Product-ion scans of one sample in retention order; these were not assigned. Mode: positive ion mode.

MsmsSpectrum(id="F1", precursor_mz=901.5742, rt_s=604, mz=[113.0014, 129.1049, 155.0124, 169.0292, 170.0345, 171.0324, 187.0398, 265.2566, 337.2791, 339.2957, 340.2994, 341.3040, 433.2792, 434.2801, 435.2785, 447.2538, 473.2721, 474.2769], i=[12, 3, 3, 99, 4, 2, 9, 10, 3, 100, 26, 6, 32, 5, 3, 4, 7, 3])

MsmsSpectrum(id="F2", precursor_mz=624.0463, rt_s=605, mz=[331.9612, 393.9800, 413.9846, 415.9793, 455.9973, 476.0018, 477.9993, 540.0174, 558.0272, 622.0432, 624.0479], i=[3, 3, 3, 2, 4, 4, 7, 16, 6, 100, 3])

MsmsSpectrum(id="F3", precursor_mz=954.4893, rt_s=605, mz=[129.1053, 187.1129, 295.9218, 333.9347, 339.2968, 340.3043, 349.9566, 351.9459, 352.9495, 489.2006, 504.2027, 505.2088, 507.2103, 557.9581, 616.2026, 672.2286, 936.4680, 937.4788], i=[23, 23, 26, 49, 69, 25, 23, 100, 35, 21, 27, 38, 53, 21, 33, 30, 22, 21])

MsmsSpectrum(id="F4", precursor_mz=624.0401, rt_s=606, mz=[393.9749, 413.9804, 415.9782, 455.9906, 475.9991, 477.9929, 540.0126, 558.0227, 622.0369, 624.0391], i=[3, 2, 2, 3, 4, 6, 13, 4, 100, 2])

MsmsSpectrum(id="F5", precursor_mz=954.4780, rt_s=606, mz=[169.0299, 187.1108, 238.1232, 333.9326, 334.9380, 339.1889, 339.2924, 340.3015, 351.9450, 352.9518, 487.1887, 489.1941, 504.2032, 505.2072, 507.2058, 616.1918, 672.2244, 937.4751], i=[21, 18, 23, 48, 27, 20, 79, 19, 100, 26, 23, 27, 37, 28, 59, 24, 25, 23])

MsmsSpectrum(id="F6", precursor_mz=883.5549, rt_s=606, mz=[110.0720, 113.0038, 120.0805, 136.0788, 159.0941, 169.0278, 170.0277, 178.1015, 213.0856, 261.1672, 264.1181, 339.2933, 340.2940, 433.2765, 434.2772, 438.2076, 473.2675, 679.4180], i=[10, 12, 11, 11, 6, 100, 7, 7, 8, 6, 6, 13, 6, 15, 6, 6, 6, 6])

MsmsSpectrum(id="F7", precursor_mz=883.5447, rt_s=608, mz=[112.9995, 117.0866, 120.0811, 122.1080, 136.0792, 159.0941, 169.0260, 171.1135, 187.0368, 211.1454, 213.1552, 339.2893, 395.7353, 433.2730, 464.2540, 473.2649, 474.2728, 504.7619], i=[8, 5, 7, 6, 10, 6, 100, 9, 5, 7, 11, 19, 5, 18, 5, 7, 7, 6])

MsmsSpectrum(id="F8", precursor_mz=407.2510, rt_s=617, mz=[109.1003, 112.9986, 119.0856, 167.8217, 167.9942, 168.9721, 169.0245, 169.0626, 171.0274, 186.9370, 187.0023, 247.8413, 263.2705, 264.2746, 283.1071, 299.8204, 333.1680, 335.1644], i=[8, 83, 9, 7, 10, 9, 100, 7, 9, 9, 7, 8, 8, 7, 7, 9, 9, 15])

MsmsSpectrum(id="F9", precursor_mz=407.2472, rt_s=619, mz=[94.9912, 112.9975, 130.9653, 136.0665, 151.0175, 169.0220, 184.0746, 202.0374, 245.9489, 262.9000, 307.0851, 309.1297, 319.1797, 334.1618, 335.1588, 355.2098, 367.2041, 405.3379], i=[6, 100, 8, 8, 10, 84, 13, 6, 7, 8, 7, 6, 7, 8, 17, 6, 7, 7])

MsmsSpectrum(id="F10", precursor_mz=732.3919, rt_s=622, mz=[184.0715, 239.9457, 252.0766, 257.9538, 277.9899, 282.1269, 412.1267, 413.1421, 430.1377, 431.1588, 448.1607, 468.1502, 486.1857, 504.1869, 505.2081, 522.1828, 633.4597, 732.3837], i=[100, 43, 24, 42, 30, 35, 25, 25, 52, 29, 30, 54, 25, 30, 24, 25, 32, 25])

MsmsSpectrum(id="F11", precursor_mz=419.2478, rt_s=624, mz=[91.0521, 98.9873, 114.0843, 125.0049, 155.0089, 165.1660, 166.9257, 168.9410, 169.0226, 172.9528, 189.1616, 251.2751, 265.2458, 267.1587, 275.1530, 275.9747, 285.1771, 337.1717], i=[9, 10, 9, 9, 100, 9, 10, 11, 23, 9, 10, 8, 12, 10, 9, 9, 10, 11])

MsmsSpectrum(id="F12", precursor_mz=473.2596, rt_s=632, mz=[95.0826, 113.9743, 115.9516, 134.9797, 135.1140, 169.0260, 191.9726, 209.0147, 247.0438, 313.2724, 314.2760, 339.2845, 340.2884, 341.2996, 342.3094, 379.2812, 380.2798, 473.2582], i=[8, 7, 7, 33, 9, 8, 7, 26, 9, 9, 7, 51, 15, 19, 10, 17, 9, 100])

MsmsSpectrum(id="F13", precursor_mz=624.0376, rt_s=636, mz=[289.9450, 329.9593, 331.9576, 351.9626, 393.9735, 413.9808, 415.9764, 455.9897, 475.9968, 477.9928, 540.0111, 558.0201, 622.0355, 624.0388], i=[2, 2, 2, 2, 4, 2, 3, 3, 4, 7, 15, 6, 100, 3])

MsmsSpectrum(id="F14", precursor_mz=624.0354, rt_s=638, mz=[393.9724, 413.9791, 455.9896, 475.9944, 477.9903, 540.0086, 541.0106, 558.0187, 622.0326, 624.0377], i=[3, 3, 3, 5, 5, 11, 2, 5, 100, 2])

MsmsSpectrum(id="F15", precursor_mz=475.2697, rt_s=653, mz=[84.0886, 99.8527, 128.9568, 134.9801, 177.1546, 209.0148, 217.0612, 339.2829, 340.2863, 341.2996, 342.2991, 357.0105, 379.2737, 380.2704, 381.2854, 457.2577, 473.2539, 475.2682], i=[8, 9, 9, 44, 8, 20, 8, 27, 11, 53, 11, 7, 9, 12, 10, 10, 53, 100])

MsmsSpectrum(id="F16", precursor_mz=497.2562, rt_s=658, mz=[95.0839, 107.9611, 113.0020, 124.9343, 156.9625, 169.0246, 176.9605, 184.0713, 185.0742, 339.2868, 341.3019, 341.3600, 342.3041, 463.2156, 465.2315, 466.2324, 495.2383, 497.2547], i=[15, 11, 18, 13, 50, 80, 11, 14, 15, 23, 100, 12, 19, 19, 48, 20, 53, 80])

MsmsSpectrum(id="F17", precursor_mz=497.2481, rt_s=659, mz=[109.0970, 112.9997, 124.9358, 156.9594, 169.0213, 184.0667, 187.0318, 266.0985, 339.2812, 341.2966, 342.2945, 343.1874, 463.2058, 464.2063, 465.2202, 466.2229, 495.2354, 497.2466], i=[11, 23, 15, 48, 32, 28, 14, 15, 25, 31, 9, 11, 35, 12, 55, 19, 28, 100])

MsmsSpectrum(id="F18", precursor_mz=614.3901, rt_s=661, mz=[206.0392, 224.0467, 238.0610, 249.0491, 264.0737, 275.0693, 277.0846, 278.0904, 281.0788, 291.0941, 295.0928, 330.1215, 332.1409, 334.1540, 335.1579, 336.1665, 337.1591, 352.1642], i=[9, 16, 18, 11, 12, 13, 24, 23, 9, 12, 16, 9, 15, 100, 38, 9, 10, 13])

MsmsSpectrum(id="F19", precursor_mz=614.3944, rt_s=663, mz=[224.0485, 236.0501, 238.0613, 255.0639, 275.0713, 277.0843, 278.0912, 281.0793, 292.1093, 295.0991, 296.1070, 309.1119, 330.1272, 332.1425, 334.1560, 335.1620, 337.1657, 343.1877], i=[21, 13, 31, 15, 20, 25, 28, 16, 17, 51, 14, 16, 18, 27, 100, 56, 18, 23])

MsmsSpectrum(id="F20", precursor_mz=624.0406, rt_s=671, mz=[289.9471, 331.9592, 393.9761, 413.9826, 455.9932, 476.0005, 477.9951, 540.0121, 558.0230, 622.0383, 624.0414], i=[2, 2, 3, 3, 3, 3, 6, 17, 7, 100, 3])

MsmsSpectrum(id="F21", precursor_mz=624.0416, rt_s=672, mz=[331.9582, 393.9756, 415.9781, 455.9929, 475.9976, 477.9963, 540.0131, 558.0223, 622.0375, 624.0407], i=[3, 4, 3, 3, 3, 5, 14, 5, 100, 3])

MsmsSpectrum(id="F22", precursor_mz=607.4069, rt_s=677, mz=[127.9890, 128.9550, 142.0007, 159.9761, 169.9979, 184.0139, 188.0040, 198.0252, 202.0279, 226.0576, 301.2010, 310.1486, 311.1583, 312.1643, 329.1670, 347.1765, 351.2175, 352.2205], i=[14, 11, 19, 10, 18, 14, 10, 11, 13, 12, 15, 30, 18, 12, 15, 15, 100, 29])

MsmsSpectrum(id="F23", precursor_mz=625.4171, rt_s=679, mz=[274.9253, 311.9392, 331.9414, 351.9476, 393.9564, 413.9614, 455.9757, 456.9771, 475.9758, 476.9834, 477.9717, 478.9815, 539.9899, 540.9937, 557.9973, 622.0101, 623.0125], i=[2, 2, 4, 2, 4, 6, 4, 2, 5, 3, 6, 3, 16, 7, 8, 100, 39])

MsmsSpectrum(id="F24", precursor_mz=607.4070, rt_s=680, mz=[113.9694, 115.9528, 127.9865, 129.9709, 169.9962, 184.0097, 185.0144, 188.0056, 198.0261, 202.0236, 301.2065, 308.1349, 309.2688, 310.1479, 329.1678, 347.1761, 351.2171, 352.2194], i=[20, 19, 12, 20, 13, 28, 15, 21, 17, 17, 15, 14, 12, 36, 20, 17, 100, 42])

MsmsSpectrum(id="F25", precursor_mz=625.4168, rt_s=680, mz=[329.9476, 393.9588, 413.9657, 415.9612, 455.9753, 475.9756, 477.9734, 539.9894, 540.9904, 557.9984, 559.0034, 622.0108, 623.0135], i=[3, 4, 2, 4, 4, 3, 7, 15, 7, 5, 4, 100, 33])

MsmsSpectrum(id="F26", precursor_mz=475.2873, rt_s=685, mz=[134.9845, 136.0665, 176.9944, 190.1320, 191.0101, 209.0250, 217.1331, 251.0499, 307.1121, 339.2958, 340.2902, 341.3129, 342.3103, 367.3222, 443.2708, 449.2047, 473.2693, 475.2858], i=[50, 9, 18, 10, 10, 15, 9, 26, 10, 38, 14, 68, 17, 10, 17, 10, 29, 100])

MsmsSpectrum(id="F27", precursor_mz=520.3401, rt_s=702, mz=[155.0043, 168.0295, 184.0696, 251.0372, 259.0348, 294.9639, 307.1044, 308.1061, 328.9974, 363.1606, 364.1663, 380.2660, 403.0836, 419.2126, 420.2357, 496.2839, 517.3491, 518.5771], i=[12, 12, 28, 25, 13, 12, 45, 21, 12, 100, 33, 12, 12, 26, 18, 12, 13, 12])

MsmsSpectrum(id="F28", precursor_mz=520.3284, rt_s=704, mz=[155.0057, 168.9545, 172.9804, 184.0677, 209.0957, 210.1836, 251.0367, 252.0380, 300.9616, 307.0914, 308.0979, 315.0967, 332.8408, 333.2507, 363.1531, 364.1552, 419.2117, 420.2171], i=[14, 13, 15, 20, 14, 14, 58, 12, 13, 85, 29, 15, 12, 13, 100, 42, 19, 16])

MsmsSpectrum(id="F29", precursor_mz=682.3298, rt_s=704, mz=[113.1013, 155.0775, 241.9084, 260.9839, 330.1410, 337.0072, 339.2320, 340.2175, 371.1837, 381.2837, 495.3828, 525.1467, 526.1594, 581.2087, 582.2136, 637.2702, 638.2805, 680.4850], i=[13, 11, 13, 12, 11, 18, 12, 11, 12, 19, 16, 23, 19, 100, 48, 55, 27, 19])

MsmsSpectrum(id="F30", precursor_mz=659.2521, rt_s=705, mz=[101.0667, 101.9760, 117.0976, 121.0232, 195.0766, 202.0112, 252.0742, 255.0548, 301.1202, 310.1622, 333.2653, 336.1526, 362.1945, 366.1191, 583.2155, 585.2277, 616.1412, 659.2541], i=[8, 9, 10, 10, 8, 8, 9, 9, 12, 8, 11, 21, 8, 9, 9, 10, 9, 100])

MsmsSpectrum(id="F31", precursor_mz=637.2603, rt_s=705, mz=[147.1064, 163.0055, 239.0270, 295.0869, 337.0000, 338.0020, 393.0581, 394.0594, 469.0842, 470.0823, 525.1423, 526.1444, 527.1462, 581.2008, 582.2046, 583.2084, 584.1960, 637.2595], i=[12, 3, 6, 4, 31, 4, 46, 5, 11, 4, 38, 17, 4, 100, 31, 10, 3, 37])

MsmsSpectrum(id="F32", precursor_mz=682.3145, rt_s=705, mz=[129.0978, 147.1027, 184.0557, 296.0847, 337.0007, 393.0562, 469.0701, 480.5805, 525.1396, 526.1535, 581.2015, 582.2054, 583.2043, 637.2601, 637.3485, 638.2618, 640.2634, 682.3083], i=[10, 10, 14, 9, 27, 25, 11, 9, 34, 9, 100, 48, 16, 89, 11, 71, 13, 10])

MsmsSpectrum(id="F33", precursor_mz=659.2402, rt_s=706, mz=[115.1056, 141.0665, 204.0721, 212.0858, 220.0444, 237.0437, 256.0540, 271.0742, 310.1387, 335.1392, 336.1487, 391.1331, 537.2288, 566.3056, 583.2072, 616.1324, 653.3593, 659.2383], i=[6, 7, 6, 6, 6, 6, 10, 5, 5, 6, 6, 6, 6, 5, 9, 7, 5, 100])

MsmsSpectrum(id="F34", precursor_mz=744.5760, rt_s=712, mz=[115.0774, 124.9977, 129.1033, 169.0270, 172.9833, 184.0704, 185.0718, 195.1438, 221.1244, 238.1588, 311.3108, 321.2834, 366.2296, 381.2855, 542.0864, 605.5380, 683.8657, 744.5810], i=[7, 6, 6, 6, 6, 100, 9, 8, 7, 6, 6, 6, 6, 8, 6, 11, 6, 11])

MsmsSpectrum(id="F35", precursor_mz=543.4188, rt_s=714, mz=[85.1010, 111.0776, 149.0988, 174.9763, 263.2366, 264.2825, 265.2755, 282.9864, 350.0273, 351.0844, 353.2591, 389.7025, 401.0262, 442.2932, 477.2375, 478.2195, 478.3266, 543.4216], i=[7, 9, 7, 8, 10, 7, 7, 7, 7, 8, 8, 7, 8, 8, 8, 7, 7, 100])

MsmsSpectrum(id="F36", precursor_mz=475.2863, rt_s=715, mz=[109.0988, 134.9824, 173.9707, 175.0131, 209.0136, 228.0091, 251.0455, 252.0536, 296.2019, 307.1110, 307.1983, 308.1102, 341.3061, 363.1690, 364.1722, 387.7939, 473.2711, 475.2800], i=[26, 57, 16, 14, 25, 16, 100, 15, 18, 75, 13, 18, 45, 85, 37, 14, 24, 79])

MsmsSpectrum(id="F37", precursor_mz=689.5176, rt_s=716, mz=[142.0525, 159.0761, 176.1457, 193.0911, 214.9206, 237.8870, 264.2743, 268.8228, 350.1911, 377.3162, 379.1525, 435.1611, 456.1796, 631.8175, 635.3450, 648.5504, 672.6695, 689.5175], i=[11, 10, 11, 13, 12, 11, 11, 12, 12, 10, 12, 11, 10, 10, 13, 10, 10, 100])

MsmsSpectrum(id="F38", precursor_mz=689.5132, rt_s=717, mz=[114.1324, 138.0538, 139.0858, 158.9632, 161.0956, 181.1324, 184.0683, 210.0238, 214.1664, 222.1254, 282.2845, 288.8313, 313.3361, 320.9184, 360.8992, 522.5179, 583.3726, 689.5139], i=[11, 10, 11, 11, 10, 10, 17, 10, 10, 12, 10, 10, 11, 10, 11, 11, 10, 100])

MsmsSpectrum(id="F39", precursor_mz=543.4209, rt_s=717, mz=[97.0986, 174.8527, 178.0476, 218.9050, 260.9645, 264.2696, 265.2723, 270.9225, 276.8901, 282.2445, 316.2881, 353.4198, 371.2477, 397.1979, 420.3203, 449.3320, 506.3686, 543.4217], i=[11, 11, 10, 11, 11, 11, 11, 15, 10, 11, 10, 11, 10, 10, 10, 10, 10, 100])

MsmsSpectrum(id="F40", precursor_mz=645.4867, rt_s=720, mz=[125.0263, 162.9147, 254.0997, 258.2548, 264.2598, 271.2038, 403.8932, 411.7692, 422.0662, 473.2678, 478.9976, 532.1078, 534.3295, 584.3377, 618.5664, 629.5755, 643.4318, 645.4894], i=[13, 23, 17, 17, 21, 14, 17, 14, 18, 17, 15, 15, 15, 15, 15, 17, 14, 100])

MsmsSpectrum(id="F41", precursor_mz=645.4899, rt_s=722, mz=[109.9789, 111.0886, 158.9633, 184.0710, 195.9227, 216.0995, 222.0929, 224.9697, 236.2037, 258.0985, 283.8364, 290.9399, 310.1573, 311.1698, 375.2379, 384.7701, 450.2593, 645.4903], i=[9, 11, 9, 14, 9, 11, 11, 13, 11, 11, 9, 11, 15, 12, 9, 12, 9, 100])

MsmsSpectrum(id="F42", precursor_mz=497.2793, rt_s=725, mz=[104.1071, 125.0938, 156.9645, 169.0249, 173.1337, 184.0740, 196.9742, 207.0770, 210.9653, 240.2365, 295.0928, 310.9920, 341.3032, 367.3345, 375.7216, 442.2124, 463.2257, 497.2755], i=[45, 28, 51, 49, 29, 100, 28, 28, 31, 27, 27, 29, 46, 31, 30, 33, 31, 63])

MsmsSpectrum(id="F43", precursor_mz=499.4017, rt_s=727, mz=[113.0010, 169.0303, 184.0756, 185.0832, 196.9374, 198.0352, 261.2357, 274.9469, 277.9711, 298.1020, 309.0565, 341.3015, 341.3593, 342.3090, 373.2101, 441.8579, 497.2799, 499.4049], i=[11, 20, 38, 12, 10, 11, 13, 11, 12, 11, 10, 16, 10, 17, 10, 12, 19, 100])

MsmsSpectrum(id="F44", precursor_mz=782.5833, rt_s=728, mz=[129.1041, 146.9855, 149.9507, 158.0911, 159.0923, 165.0059, 184.0775, 312.1695, 351.0406, 357.1790, 577.5264, 578.5338, 599.5120, 600.5214, 723.5038, 724.5177, 725.5199, 782.5829], i=[11, 50, 5, 5, 7, 8, 100, 5, 5, 5, 22, 9, 19, 14, 15, 13, 7, 37])

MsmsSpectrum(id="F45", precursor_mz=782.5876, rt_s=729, mz=[146.9862, 159.0908, 184.0781, 208.0004, 265.2533, 465.2599, 467.2620, 497.2804, 577.5345, 578.5406, 597.5033, 599.5164, 600.5200, 601.5315, 723.5102, 724.5187, 725.5262, 782.5870], i=[100, 6, 72, 6, 6, 5, 9, 5, 25, 11, 7, 31, 23, 8, 35, 16, 6, 51])

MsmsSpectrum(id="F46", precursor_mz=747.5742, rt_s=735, mz=[148.0671, 158.9939, 184.0758, 185.0802, 187.1130, 280.1932, 297.0977, 395.2549, 408.2835, 433.0737, 453.1619, 512.3992, 605.5594, 606.5609, 607.5555, 744.5954, 745.6067, 747.5667], i=[4, 4, 100, 7, 4, 4, 4, 4, 4, 4, 4, 5, 12, 8, 5, 6, 5, 31])

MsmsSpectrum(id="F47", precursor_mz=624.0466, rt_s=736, mz=[331.9621, 393.9776, 455.9967, 476.0027, 477.9999, 540.0172, 541.0212, 558.0298, 622.0433, 624.0475], i=[2, 3, 3, 3, 4, 15, 2, 5, 100, 2])

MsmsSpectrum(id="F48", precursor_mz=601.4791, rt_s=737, mz=[99.0301, 171.1182, 179.1889, 184.8988, 190.1250, 227.0190, 245.0774, 267.1857, 297.1127, 341.1741, 355.1530, 363.2946, 384.1048, 388.2729, 421.1988, 498.2899, 507.1906, 601.4812], i=[11, 11, 12, 13, 12, 12, 11, 11, 11, 12, 11, 11, 15, 13, 10, 10, 10, 100])

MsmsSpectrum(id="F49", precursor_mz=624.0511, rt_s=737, mz=[331.9627, 351.9704, 393.9789, 413.9868, 415.9842, 455.9995, 476.0062, 478.0015, 540.0198, 541.0214, 558.0299, 622.0464, 624.0476], i=[2, 2, 4, 2, 3, 4, 4, 6, 15, 2, 4, 100, 3])

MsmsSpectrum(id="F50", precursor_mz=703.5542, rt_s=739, mz=[120.0856, 139.1557, 142.0122, 184.0780, 186.0792, 192.9158, 199.1920, 227.9680, 230.1402, 247.1717, 280.1198, 313.2886, 338.2002, 339.2009, 360.1985, 377.7603, 421.7404, 703.5548], i=[8, 7, 7, 100, 6, 6, 8, 6, 8, 8, 7, 8, 13, 7, 7, 6, 6, 57])

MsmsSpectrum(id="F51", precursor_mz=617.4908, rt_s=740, mz=[185.0137, 247.9418, 289.9481, 337.2432, 351.9640, 352.9562, 386.6987, 393.9865, 413.9881, 415.9888, 455.9977, 457.9997, 476.0034, 477.9971, 494.0211, 540.0214, 580.5132, 617.4927], i=[20, 21, 38, 22, 23, 20, 21, 50, 32, 27, 42, 24, 49, 72, 26, 67, 20, 100])

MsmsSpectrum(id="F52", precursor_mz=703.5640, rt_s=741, mz=[72.9109, 95.0873, 106.9397, 141.9775, 183.8135, 184.0802, 185.0822, 203.0412, 235.1411, 313.2863, 338.1996, 339.2039, 339.3026, 340.2138, 341.3143, 364.2091, 701.4596, 703.5580], i=[4, 6, 4, 4, 5, 100, 9, 4, 5, 8, 6, 7, 11, 6, 6, 6, 4, 43])

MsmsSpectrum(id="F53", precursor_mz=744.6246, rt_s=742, mz=[61.0861, 110.0751, 173.1386, 177.8840, 184.0814, 185.0840, 206.0688, 260.0598, 263.7109, 265.2621, 435.2571, 442.7248, 605.5775, 606.5798, 606.6478, 689.4169, 742.6123, 744.6287], i=[3, 4, 4, 3, 100, 10, 3, 3, 4, 4, 4, 4, 12, 6, 3, 3, 3, 12])

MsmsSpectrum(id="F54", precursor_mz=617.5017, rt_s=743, mz=[163.1182, 169.9466, 185.0847, 228.9909, 343.8206, 378.8073, 414.0006, 456.0109, 458.0108, 476.0121, 478.0175, 539.2611, 540.0307, 557.1955, 558.0522, 558.1891, 561.4344, 617.5009], i=[24, 25, 22, 23, 24, 25, 23, 26, 26, 64, 45, 21, 98, 34, 26, 33, 25, 100])

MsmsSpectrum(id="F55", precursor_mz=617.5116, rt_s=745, mz=[191.1639, 207.9960, 331.9698, 339.2736, 351.9850, 352.9628, 353.9756, 373.9959, 393.9961, 412.0183, 413.9939, 456.0159, 476.0163, 478.0142, 540.0379, 558.0449, 615.4966, 617.5051], i=[18, 18, 36, 35, 26, 19, 30, 26, 47, 36, 43, 31, 30, 46, 81, 38, 22, 100])

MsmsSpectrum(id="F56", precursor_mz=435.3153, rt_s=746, mz=[113.0065, 115.0125, 125.0081, 126.9873, 142.0175, 149.0312, 160.0083, 169.0354, 170.0404, 173.0240, 184.0877, 185.0259, 187.0132, 195.0492, 219.1757, 353.2119, 371.8206, 392.2329], i=[100, 12, 10, 12, 10, 11, 12, 61, 10, 12, 13, 10, 11, 12, 10, 12, 11, 12])

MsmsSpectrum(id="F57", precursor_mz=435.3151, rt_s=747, mz=[97.1070, 98.0929, 113.0060, 116.9927, 167.0477, 169.0367, 170.0117, 175.0115, 183.0596, 185.0283, 197.0836, 200.0163, 239.0691, 313.1960, 325.1771, 327.1588, 332.2047, 375.8210], i=[11, 11, 69, 13, 11, 100, 11, 12, 11, 11, 13, 12, 11, 15, 11, 11, 15, 11])

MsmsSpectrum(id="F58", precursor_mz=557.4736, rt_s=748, mz=[135.0963, 135.1333, 155.0185, 159.0054, 167.0979, 173.0342, 224.9577, 239.2444, 275.0558, 285.3138, 289.2187, 312.9206, 338.2245, 345.7494, 373.7545, 467.2254, 555.4749, 557.4728], i=[13, 12, 14, 11, 11, 13, 13, 11, 10, 10, 14, 11, 10, 11, 10, 11, 11, 100])

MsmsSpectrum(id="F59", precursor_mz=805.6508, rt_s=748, mz=[121.1268, 126.0636, 132.8323, 136.0615, 146.9873, 159.0991, 184.0840, 186.1033, 191.0579, 277.2260, 292.1504, 299.1573, 367.9167, 475.3233, 520.4006, 749.5488, 761.5775, 805.6492], i=[19, 16, 22, 20, 41, 16, 89, 18, 17, 18, 17, 16, 22, 16, 26, 36, 23, 100])

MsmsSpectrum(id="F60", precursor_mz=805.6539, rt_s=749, mz=[136.0829, 146.9916, 147.0194, 154.0726, 184.0848, 202.1991, 213.1035, 239.1347, 258.0303, 260.9861, 296.7326, 301.9914, 339.3235, 494.3184, 603.5791, 625.5635, 749.5845, 805.6565], i=[11, 21, 12, 11, 74, 12, 12, 11, 13, 12, 11, 10, 10, 13, 15, 11, 11, 100])

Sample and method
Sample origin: Homo sapiens
MS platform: maXis
Study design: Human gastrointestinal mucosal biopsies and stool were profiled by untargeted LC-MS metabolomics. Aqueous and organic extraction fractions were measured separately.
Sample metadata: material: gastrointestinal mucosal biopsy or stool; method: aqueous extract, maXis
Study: Human dataset
MassIVE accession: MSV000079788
